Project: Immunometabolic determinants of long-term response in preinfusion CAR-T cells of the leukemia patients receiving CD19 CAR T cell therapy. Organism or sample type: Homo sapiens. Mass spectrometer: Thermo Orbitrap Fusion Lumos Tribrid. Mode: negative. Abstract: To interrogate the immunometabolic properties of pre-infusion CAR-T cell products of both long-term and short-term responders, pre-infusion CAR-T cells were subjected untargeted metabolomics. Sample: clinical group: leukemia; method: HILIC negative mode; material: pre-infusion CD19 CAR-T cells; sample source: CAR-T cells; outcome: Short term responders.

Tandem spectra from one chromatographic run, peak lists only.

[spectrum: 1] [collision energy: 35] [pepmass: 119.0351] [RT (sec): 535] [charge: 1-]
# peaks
[59.0135, 100]
$$$$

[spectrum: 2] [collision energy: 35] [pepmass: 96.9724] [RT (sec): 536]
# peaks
[78.9587, 100]
[96.9694, 8]
$$$$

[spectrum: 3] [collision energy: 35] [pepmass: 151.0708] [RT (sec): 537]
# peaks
[59.0135, 6]
[86.0510, 31]
[88.0667, 100]
[89.0210, 5]
[106.0772, 88]
[123.0561, 3]
[133.0596, 3]
[136.0163, 3]
[151.0703, 33]
$$$$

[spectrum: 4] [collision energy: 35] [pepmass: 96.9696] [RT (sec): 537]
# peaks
[78.9587, 100]
[96.9692, 8]
$$$$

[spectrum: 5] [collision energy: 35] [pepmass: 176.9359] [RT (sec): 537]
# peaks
[78.9589, 100]
[158.9252, 16]
[176.9357, 9]
$$$$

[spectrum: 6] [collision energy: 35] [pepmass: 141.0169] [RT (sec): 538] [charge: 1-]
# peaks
[59.0135, 100]
$$$$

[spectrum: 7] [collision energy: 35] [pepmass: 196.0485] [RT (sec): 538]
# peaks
[78.9588, 29]
[88.0148, 24]
[88.0481, 22]
[89.0181, 21]
[89.0210, 43]
[89.0514, 30]
[90.0244, 46]
[90.0576, 17]
[96.9692, 22]
[97.9734, 12]
[113.0180, 41]
[114.0243, 100]
[115.0306, 81]
[196.0476, 30]
$$$$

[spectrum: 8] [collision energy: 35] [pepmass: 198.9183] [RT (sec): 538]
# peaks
[78.9587, 100]
$$$$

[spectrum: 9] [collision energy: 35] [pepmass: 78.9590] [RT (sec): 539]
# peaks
[62.9638, 4]
[78.9587, 100]
$$$$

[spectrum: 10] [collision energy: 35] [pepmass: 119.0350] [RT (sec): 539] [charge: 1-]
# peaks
[59.0135, 100]
$$$$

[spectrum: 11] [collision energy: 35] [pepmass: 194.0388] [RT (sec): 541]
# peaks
[60.0531, 4]
[78.9587, 78]
[87.0417, 6]
[88.0147, 17]
[88.0481, 7]
[89.0211, 12]
[96.9693, 100]
[112.0148, 24]
[113.0209, 31]
[114.0271, 6]
[134.0468, 5]
[158.9249, 4]
[176.9354, 5]
[194.0376, 6]
$$$$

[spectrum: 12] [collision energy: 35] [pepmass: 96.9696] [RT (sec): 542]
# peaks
[78.9586, 100]
[96.9692, 8]
$$$$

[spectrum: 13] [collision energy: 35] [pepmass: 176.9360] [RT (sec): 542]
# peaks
[78.9589, 100]
[158.9252, 15]
[176.9357, 9]
$$$$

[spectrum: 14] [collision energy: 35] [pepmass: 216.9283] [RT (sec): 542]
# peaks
[59.0136, 6]
[78.9588, 87]
[96.9693, 100]
[198.9175, 5]
$$$$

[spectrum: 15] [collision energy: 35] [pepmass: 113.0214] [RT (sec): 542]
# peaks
[68.9954, 100]
$$$$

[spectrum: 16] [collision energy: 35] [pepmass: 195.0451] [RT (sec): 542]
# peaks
[60.0531, 4]
[78.9588, 76]
[87.0418, 5]
[88.0148, 13]
[88.0481, 15]
[89.0210, 29]
[89.0543, 7]
[90.0273, 5]
[96.9693, 100]
[112.0148, 17]
[113.0210, 43]
[114.0273, 30]
[176.9357, 4]
[195.0446, 9]
$$$$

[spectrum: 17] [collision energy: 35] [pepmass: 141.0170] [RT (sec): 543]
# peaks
[59.0135, 100]
$$$$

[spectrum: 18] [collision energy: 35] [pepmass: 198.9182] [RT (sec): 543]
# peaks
[78.9587, 100]
$$$$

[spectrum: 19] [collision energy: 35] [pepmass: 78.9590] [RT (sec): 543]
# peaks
[62.9638, 4]
[78.9587, 100]
$$$$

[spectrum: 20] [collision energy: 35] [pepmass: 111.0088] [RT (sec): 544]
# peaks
[55.0186, 11]
[67.0186, 100]
[111.0083, 98]
$$$$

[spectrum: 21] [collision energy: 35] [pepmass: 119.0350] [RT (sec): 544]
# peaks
[59.0135, 100]
$$$$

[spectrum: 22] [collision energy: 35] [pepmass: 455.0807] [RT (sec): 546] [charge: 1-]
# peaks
[75.0084, 8]
[89.0240, 4]
[96.9596, 4]
[101.0239, 3]
[129.0189, 4]
[130.0221, 3]
[358.1064, 100]
$$$$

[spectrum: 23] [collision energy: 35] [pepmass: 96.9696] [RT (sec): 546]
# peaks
[78.9587, 100]
[96.9693, 8]
$$$$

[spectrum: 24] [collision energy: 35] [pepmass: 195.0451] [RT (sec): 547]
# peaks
[60.0531, 9]
[78.9587, 25]
[87.0418, 11]
[88.0148, 30]
[88.0480, 32]
[89.0210, 66]
[89.0543, 15]
[90.0273, 11]
[96.9693, 33]
[112.0148, 39]
[113.0210, 100]
[114.0272, 70]
[132.0378, 7]
[195.0445, 20]
$$$$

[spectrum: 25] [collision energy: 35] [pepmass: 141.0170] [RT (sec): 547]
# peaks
[59.0136, 100]
$$$$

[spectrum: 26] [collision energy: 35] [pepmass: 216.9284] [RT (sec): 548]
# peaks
[59.0135, 27]
[78.9588, 86]
[96.9693, 100]
[174.9920, 7]
[198.9175, 7]
$$$$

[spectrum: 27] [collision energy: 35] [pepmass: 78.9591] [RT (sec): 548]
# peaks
[50.7141, 1]
[62.9638, 4]
[78.9587, 100]
$$$$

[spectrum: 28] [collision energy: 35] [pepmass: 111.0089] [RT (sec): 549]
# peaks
[55.0187, 12]
[67.0186, 69]
[111.0084, 100]
$$$$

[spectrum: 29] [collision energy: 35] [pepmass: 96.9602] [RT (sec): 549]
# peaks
[78.9587, 100]
[96.9598, 4]
$$$$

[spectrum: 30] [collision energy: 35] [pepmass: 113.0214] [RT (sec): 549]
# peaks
[68.9954, 100]
$$$$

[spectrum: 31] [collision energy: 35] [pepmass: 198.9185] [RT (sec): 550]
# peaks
[59.0135, 6]
[78.9587, 100]
$$$$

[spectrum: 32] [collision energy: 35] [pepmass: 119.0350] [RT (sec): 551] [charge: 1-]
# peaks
[59.0135, 100]
$$$$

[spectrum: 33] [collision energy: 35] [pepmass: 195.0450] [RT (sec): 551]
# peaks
[60.0531, 9]
[61.0594, 7]
[78.9588, 51]
[87.0418, 11]
[88.0148, 30]
[88.0481, 32]
[89.0210, 67]
[89.0543, 15]
[90.0273, 11]
[96.9693, 70]
[112.0148, 38]
[113.0210, 100]
[114.0272, 71]
[195.0445, 20]
$$$$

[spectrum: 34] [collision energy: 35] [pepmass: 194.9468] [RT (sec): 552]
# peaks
[60.0531, 9]
[61.0594, 8]
[78.9588, 53]
[87.0418, 11]
[88.0148, 32]
[88.0481, 32]
[89.0210, 68]
[89.0543, 14]
[90.0273, 11]
[96.9693, 71]
[112.0148, 39]
[113.0210, 100]
[114.0272, 71]
[132.0379, 7]
$$$$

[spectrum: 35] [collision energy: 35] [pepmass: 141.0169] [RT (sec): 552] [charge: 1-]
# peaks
[59.0136, 100]
$$$$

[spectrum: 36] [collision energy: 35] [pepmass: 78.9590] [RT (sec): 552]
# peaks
[62.9638, 4]
[78.9587, 100]
$$$$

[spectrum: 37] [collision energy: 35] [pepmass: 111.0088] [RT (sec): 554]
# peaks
[51.9835, 9]
[67.0186, 94]
[83.0250, 11]
[111.0084, 100]
$$$$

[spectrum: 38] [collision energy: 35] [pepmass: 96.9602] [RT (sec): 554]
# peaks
[78.9588, 100]
[96.9599, 4]
$$$$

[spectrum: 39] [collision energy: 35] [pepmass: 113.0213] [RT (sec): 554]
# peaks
[68.9955, 100]
$$$$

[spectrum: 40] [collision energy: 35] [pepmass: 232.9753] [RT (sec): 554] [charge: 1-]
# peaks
[59.0135, 100]
[78.9587, 29]
[96.9693, 9]
[136.9642, 4]
[154.9472, 36]
[172.9574, 12]
[174.9465, 7]
[188.9854, 10]
[214.9137, 80]
[214.9403, 3]
[232.9748, 3]
$$$$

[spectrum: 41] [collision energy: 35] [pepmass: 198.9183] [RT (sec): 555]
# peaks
[59.0135, 3]
[78.9587, 100]
$$$$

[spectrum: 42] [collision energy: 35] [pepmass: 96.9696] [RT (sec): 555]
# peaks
[78.9588, 100]
[96.9693, 8]
$$$$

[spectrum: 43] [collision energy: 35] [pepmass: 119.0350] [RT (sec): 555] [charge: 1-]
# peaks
[59.0135, 100]
$$$$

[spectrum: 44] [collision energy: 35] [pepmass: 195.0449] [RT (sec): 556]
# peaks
[60.0531, 9]
[61.0594, 8]
[78.9587, 56]
[87.0418, 11]
[88.0148, 30]
[88.0480, 32]
[89.0210, 65]
[89.0543, 15]
[90.0273, 11]
[96.9693, 72]
[112.0148, 38]
[113.0210, 100]
[114.0272, 70]
[195.0446, 21]
$$$$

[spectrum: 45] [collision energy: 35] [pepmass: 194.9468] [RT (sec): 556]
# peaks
[60.0531, 10]
[61.0594, 8]
[78.9587, 55]
[87.0418, 11]
[88.0148, 31]
[88.0480, 33]
[89.0210, 67]
[89.0543, 16]
[90.0273, 12]
[96.9693, 76]
[112.0148, 39]
[113.0210, 100]
[114.0272, 73]
[132.0378, 7]
$$$$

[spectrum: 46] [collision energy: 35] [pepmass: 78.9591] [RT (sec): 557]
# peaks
[62.9638, 5]
[78.9587, 100]
$$$$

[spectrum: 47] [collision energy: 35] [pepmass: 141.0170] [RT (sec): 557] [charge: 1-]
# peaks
[59.0135, 100]
$$$$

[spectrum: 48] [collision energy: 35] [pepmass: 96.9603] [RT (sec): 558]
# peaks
[78.9587, 100]
[96.9597, 6]
$$$$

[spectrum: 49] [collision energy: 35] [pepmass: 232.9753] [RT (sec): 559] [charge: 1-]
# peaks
[59.0135, 100]
[76.9697, 4]
[78.9587, 14]
[96.9692, 8]
[136.9641, 3]
[154.9469, 36]
[172.9572, 13]
[174.9463, 4]
[188.9851, 8]
[214.9134, 80]
[232.9747, 3]
$$$$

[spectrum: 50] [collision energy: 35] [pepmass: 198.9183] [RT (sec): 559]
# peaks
[59.0135, 4]
[78.9588, 100]
$$$$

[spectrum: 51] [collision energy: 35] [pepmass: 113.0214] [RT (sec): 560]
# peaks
[68.9954, 100]
$$$$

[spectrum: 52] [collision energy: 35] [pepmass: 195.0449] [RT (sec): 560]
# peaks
[60.0531, 10]
[78.9588, 48]
[87.0418, 10]
[88.0148, 33]
[88.0480, 34]
[89.0210, 67]
[89.0543, 16]
[90.0273, 13]
[96.9598, 20]
[96.9693, 62]
[112.0148, 39]
[113.0210, 100]
[114.0272, 73]
[195.0445, 21]
$$$$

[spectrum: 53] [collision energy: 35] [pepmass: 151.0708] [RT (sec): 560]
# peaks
[59.0136, 7]
[86.0511, 37]
[88.0668, 100]
[89.0212, 6]
[106.0773, 87]
[136.0165, 5]
[151.0706, 35]
$$$$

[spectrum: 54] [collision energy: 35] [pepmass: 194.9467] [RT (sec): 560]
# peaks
[60.0531, 10]
[78.9588, 37]
[87.0418, 10]
[88.0148, 32]
[88.0480, 32]
[89.0210, 67]
[89.0543, 15]
[90.0273, 12]
[96.9598, 27]
[96.9693, 51]
[112.0148, 40]
[113.0210, 100]
[114.0272, 71]
[132.0378, 8]
$$$$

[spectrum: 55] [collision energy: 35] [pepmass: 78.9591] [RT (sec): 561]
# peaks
[62.9638, 5]
[78.9587, 100]
$$$$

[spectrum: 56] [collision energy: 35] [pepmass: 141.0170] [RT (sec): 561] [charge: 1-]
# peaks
[59.0135, 100]
$$$$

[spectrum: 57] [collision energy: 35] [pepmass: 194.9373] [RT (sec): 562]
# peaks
[60.0531, 9]
[61.0594, 8]
[78.9588, 28]
[87.0418, 10]
[88.0148, 30]
[88.0481, 32]
[89.0210, 65]
[89.0543, 15]
[90.0273, 11]
[96.9598, 63]
[96.9693, 37]
[112.0148, 37]
[113.0210, 100]
[114.0273, 69]
$$$$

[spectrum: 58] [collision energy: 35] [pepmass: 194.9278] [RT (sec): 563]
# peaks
[60.0531, 10]
[61.0594, 8]
[78.9587, 30]
[87.0418, 11]
[88.0148, 32]
[88.0480, 34]
[89.0210, 70]
[89.0543, 16]
[90.0273, 12]
[96.9598, 65]
[96.9692, 41]
[112.0148, 41]
[113.0210, 100]
[114.0272, 73]
$$$$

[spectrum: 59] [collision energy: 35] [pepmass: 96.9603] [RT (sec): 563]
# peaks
[78.9588, 100]
[79.9570, 41]
[96.9598, 99]
$$$$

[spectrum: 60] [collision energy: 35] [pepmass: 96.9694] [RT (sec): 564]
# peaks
[78.9587, 100]
[79.9570, 35]
$$$$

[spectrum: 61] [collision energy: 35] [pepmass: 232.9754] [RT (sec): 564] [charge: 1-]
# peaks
[59.0135, 100]
[78.9588, 8]
[96.9599, 3]
[96.9693, 4]
[154.9470, 25]
[172.9575, 8]
[188.9850, 8]
[214.9135, 72]
$$$$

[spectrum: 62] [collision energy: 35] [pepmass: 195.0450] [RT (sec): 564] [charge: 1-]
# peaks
[60.0531, 11]
[78.9588, 30]
[87.0418, 11]
[88.0148, 31]
[88.0480, 33]
[89.0210, 69]
[89.0543, 17]
[90.0273, 12]
[96.9598, 34]
[96.9693, 42]
[112.0148, 40]
[113.0210, 100]
[114.0272, 71]
[195.0445, 20]
$$$$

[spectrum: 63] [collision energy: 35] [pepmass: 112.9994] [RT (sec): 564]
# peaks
[68.9954, 100]
$$$$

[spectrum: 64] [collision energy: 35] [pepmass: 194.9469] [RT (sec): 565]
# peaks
[60.0531, 9]
[61.0594, 8]
[78.9588, 31]
[87.0418, 11]
[88.0148, 30]
[88.0481, 33]
[89.0210, 66]
[89.0543, 16]
[90.0273, 13]
[96.9598, 26]
[96.9693, 44]
[112.0148, 38]
[113.0210, 100]
[114.0272, 72]
$$$$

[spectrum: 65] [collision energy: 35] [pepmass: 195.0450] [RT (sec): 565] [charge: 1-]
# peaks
[88.0147, 19]
[88.0451, 9]
[88.0481, 13]
[89.0182, 21]
[89.0211, 44]
[89.0514, 27]
[89.0544, 8]
[90.0244, 44]
[90.0274, 8]
[90.0578, 10]
[113.0181, 32]
[113.0214, 15]
[114.0243, 100]
[115.0306, 68]
$$$$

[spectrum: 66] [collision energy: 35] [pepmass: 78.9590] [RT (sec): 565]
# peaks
[62.9638, 5]
[78.9587, 100]
$$$$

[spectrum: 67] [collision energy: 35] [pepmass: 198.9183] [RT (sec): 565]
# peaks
[59.0135, 5]
[78.9587, 100]
[117.0190, 3]
$$$$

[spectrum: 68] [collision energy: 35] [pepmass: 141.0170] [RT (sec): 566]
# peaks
[59.0135, 100]
$$$$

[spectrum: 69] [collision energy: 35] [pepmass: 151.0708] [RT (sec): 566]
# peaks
[59.0135, 9]
[86.0510, 31]
[88.0666, 100]
[106.0772, 91]
[133.0600, 4]
[136.0159, 5]
[151.0703, 34]
$$$$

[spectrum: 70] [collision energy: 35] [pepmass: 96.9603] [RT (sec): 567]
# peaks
[78.9587, 100]
[79.9569, 10]
[96.9597, 24]
$$$$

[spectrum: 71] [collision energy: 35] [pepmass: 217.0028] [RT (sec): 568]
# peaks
[59.0135, 26]
[78.9587, 90]
[96.9597, 15]
[96.9692, 100]
[174.9919, 8]
[198.9175, 6]
$$$$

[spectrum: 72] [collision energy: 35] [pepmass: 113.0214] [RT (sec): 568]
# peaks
[68.9954, 100]
$$$$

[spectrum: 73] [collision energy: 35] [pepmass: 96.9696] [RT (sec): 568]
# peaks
[78.9588, 100]
[79.9570, 9]
[96.9693, 8]
$$$$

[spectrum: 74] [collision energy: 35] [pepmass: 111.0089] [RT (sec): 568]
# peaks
[55.0187, 17]
[67.0186, 97]
[71.8995, 14]
[93.0600, 13]
[111.0085, 100]
$$$$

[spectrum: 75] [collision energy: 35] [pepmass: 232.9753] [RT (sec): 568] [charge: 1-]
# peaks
[59.0135, 100]
[78.9587, 6]
[96.9691, 4]
[154.9469, 31]
[172.9572, 12]
[188.9851, 8]
[214.9133, 89]
$$$$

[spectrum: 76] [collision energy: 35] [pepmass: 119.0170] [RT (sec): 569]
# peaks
[59.0135, 100]
$$$$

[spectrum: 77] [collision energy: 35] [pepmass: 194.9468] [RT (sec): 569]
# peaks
[60.0531, 10]
[61.0594, 8]
[78.9588, 35]
[87.0418, 11]
[88.0148, 31]
[88.0480, 34]
[89.0210, 69]
[89.0543, 16]
[90.0273, 12]
[96.9693, 46]
[112.0148, 40]
[113.0210, 100]
[114.0272, 71]
[132.0379, 7]
$$$$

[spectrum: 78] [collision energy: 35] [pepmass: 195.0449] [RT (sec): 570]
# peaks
[60.0531, 10]
[61.0594, 8]
[78.9588, 33]
[87.0418, 10]
[88.0148, 30]
[88.0481, 32]
[89.0210, 66]
[89.0543, 15]
[90.0273, 12]
[96.9693, 44]
[112.0148, 39]
[113.0210, 100]
[114.0273, 69]
[195.0446, 21]
$$$$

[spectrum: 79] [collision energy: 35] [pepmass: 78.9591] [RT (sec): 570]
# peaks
[62.9639, 5]
[78.9588, 100]
$$$$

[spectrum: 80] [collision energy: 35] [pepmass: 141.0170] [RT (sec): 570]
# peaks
[59.0136, 100]
$$$$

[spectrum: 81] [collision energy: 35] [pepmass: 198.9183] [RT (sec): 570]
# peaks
[59.0135, 5]
[78.9587, 100]
$$$$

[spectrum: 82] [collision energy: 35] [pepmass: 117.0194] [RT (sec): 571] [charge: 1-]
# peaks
[59.0135, 100]
$$$$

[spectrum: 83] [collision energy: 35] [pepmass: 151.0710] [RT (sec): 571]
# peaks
[59.0135, 14]
[86.0511, 43]
[88.0668, 100]
[89.0211, 7]
[106.0773, 94]
[109.0406, 4]
[133.0599, 3]
[151.0705, 39]
$$$$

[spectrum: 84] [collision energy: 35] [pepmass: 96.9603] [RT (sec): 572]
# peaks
[78.9587, 100]
[79.9570, 4]
[96.9598, 12]
$$$$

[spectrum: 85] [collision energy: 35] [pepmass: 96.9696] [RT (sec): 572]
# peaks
[78.9588, 100]
[79.9571, 5]
[96.9693, 9]
$$$$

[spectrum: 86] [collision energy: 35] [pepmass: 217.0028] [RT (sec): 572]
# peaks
[59.0136, 32]
[78.9588, 79]
[96.9693, 100]
[174.9920, 10]
[198.9176, 5]
[217.0025, 5]
$$$$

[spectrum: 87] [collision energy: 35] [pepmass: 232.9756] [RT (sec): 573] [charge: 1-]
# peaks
[59.0136, 100]
[78.9588, 5]
[96.9694, 3]
[154.9471, 31]
[172.9574, 14]
[188.9852, 7]
[214.9136, 79]
$$$$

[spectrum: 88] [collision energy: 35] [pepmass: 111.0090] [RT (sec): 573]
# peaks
[67.0186, 86]
[83.0248, 15]
[111.0083, 100]
$$$$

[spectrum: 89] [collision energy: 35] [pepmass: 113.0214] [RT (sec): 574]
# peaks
[68.9954, 100]
$$$$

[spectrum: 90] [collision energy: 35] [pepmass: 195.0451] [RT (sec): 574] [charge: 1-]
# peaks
[60.0531, 10]
[61.0594, 7]
[78.9587, 29]
[87.0418, 11]
[88.0148, 30]
[88.0480, 33]
[89.0210, 67]
[89.0543, 14]
[90.0273, 11]
[96.9693, 38]
[112.0148, 39]
[113.0210, 100]
[114.0272, 73]
[195.0445, 19]
$$$$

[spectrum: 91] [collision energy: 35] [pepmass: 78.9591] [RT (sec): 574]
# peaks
[62.9638, 4]
[68.0690, 1]
[78.9587, 100]
$$$$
